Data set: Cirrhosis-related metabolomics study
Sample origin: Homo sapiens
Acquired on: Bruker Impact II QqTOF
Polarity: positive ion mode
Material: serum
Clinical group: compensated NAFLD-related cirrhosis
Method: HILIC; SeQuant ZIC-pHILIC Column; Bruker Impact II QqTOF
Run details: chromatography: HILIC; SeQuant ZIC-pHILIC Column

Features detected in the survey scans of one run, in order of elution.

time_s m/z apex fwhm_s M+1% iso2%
1679 663.455 5.7e2 12 - -
1680 177.055 7.4e2 24 - -
1680 272.970 5.5e2 9 - -
1680 136.061 5.5e2 5 - -
1680 95.086 5.4e2 5 - -
1680 681.479 6.0e2 5 - -
1681 329.004 6.0e2 6 - -
1684 115.112 6.1e2 4 - -
1684 109.102 4.7e2 4 - -
1684 453.282 4.8e2 4 - -
1684 454.293 1.1e3 29 - -
1684 476.279 7.0e2 12 - -
1685 211.169 1.0e3 43 - -
1685 251.182 4.6e2 5 - -
1685 419.253 6.1e2 7 - -
1685 107.967 1.2e3 25 - -
1685 415.213 7.7e2 13 - -
1686 155.107 5.8e2 6 - -
1686 311.201 7.8e2 9 - -
1686 329.213 4.8e2 5 - -
1687 131.118 7.0e2 9 - -
1687 329.005 5.8e2 12 - -
1688 193.158 5.9e2 9 - -
1689 98.976 5.0e2 8 - -
1690 459.252 9.6e2 6 - -
1690 294.952 5.2e2 16 - -
1691 476.277 6.9e2 4 - -
1691 393.241 1.7e3 59 - -
1691 432.237 6.1e2 8 - -
1691 419.257 5.2e2 12 - -
1692 111.117 4.6e2 3 - -
1692 457.233 4.5e2 4 - -
1693 415.218 6.2e2 4 - -
1694 115.112 8.0e2 7 - -
1695 226.181 5.5e2 5 - -
1696 411.252 1.6e3 69 - -
1696 476.282 5.7e2 3 - -
1696 193.158 4.5e2 9 - -
1697 244.191 6.7e2 16 - -
1697 428.278 2.0e3 64 - -
1699 476.277 7.5e2 5 - -
1700 250.178 1.3e3 11 - -
1701 437.267 1.2e3 90 - -
1701 115.112 4.4e2 3 - -
1701 435.251 1.7e3 91 - -
1702 131.118 4.8e2 4 - -
1703 454.294 1.1e3 49 - -
1703 459.251 8.8e2 20 - -
1703 272.967 7.1e2 4 - -
1703 433.231 7.0e2 5 - -
1703 524.369 4.5e2 2 - -
1703 394.246 4.4e2 4 - -
1704 457.233 6.8e2 6 - -
1705 177.055 4.7e2 7 - -
1706 246.206 1.8e3 41 - -
1710 433.236 7.0e2 45 - -
1711 329.213 5.8e2 11 - -
1711 331.283 4.8e2 6 - -
1711 315.233 1.6e3 8 - -
1711 311.200 1.5e3 10 - -
1711 359.317 5.6e2 4 - -
1713 417.242 7.8e2 28 - -
1713 436.257 6.5e2 13 - -
1714 268.016 6.0e2 6 - -
1714 429.281 5.2e2 4 - -
1714 432.239 7.9e2 16 - -
1715 497.345 6.2e2 10 - -
1715 122.082 6.0e2 7 - -
1715 123.055 3.5e2 2 - -
1716 116.071 6.7e2 14 - -
1717 104.071 4.5e2 7 - -
1717 433.239 6.0e2 6 - -
1718 453.284 5.1e2 7 - -
1718 79.076 4.7e2 6 - -
1718 459.251 8.4e2 55 - -
1719 72.081 4.5e2 5 - -
1720 115.112 6.9e2 8 - -
1723 121.123 6.2e2 8 - -
1723 436.259 5.6e2 4 - -
1723 417.240 7.3e2 8 - -
1724 311.296 5.0e2 8 - -
1725 79.076 6.2e2 4 - -
1725 419.256 4.7e2 14 - -
1726 329.211 4.7e2 3 - -
1726 115.112 4.8e2 8 - -
1726 122.081 3.6e2 5 - -
1728 433.235 6.4e2 16 - -
1728 497.347 5.2e2 4 - -
1728 476.279 6.0e2 14 - -
1728 297.279 5.4e2 13 - -
1729 417.245 5.6e2 3 - -
1730 663.457 5.9e2 25 - -
1730 432.242 7.3e2 13 - -
1731 311.295 6.0e2 18 - -
1732 122.097 4.7e2 6 - -
1733 387.941 6.4e2 14 - -
1733 149.024 5.2e2 5 - -
1733 297.281 4.7e2 7 - -
1733 125.071 7.3e2 35 - -
1733 456.309 4.3e2 4 - -
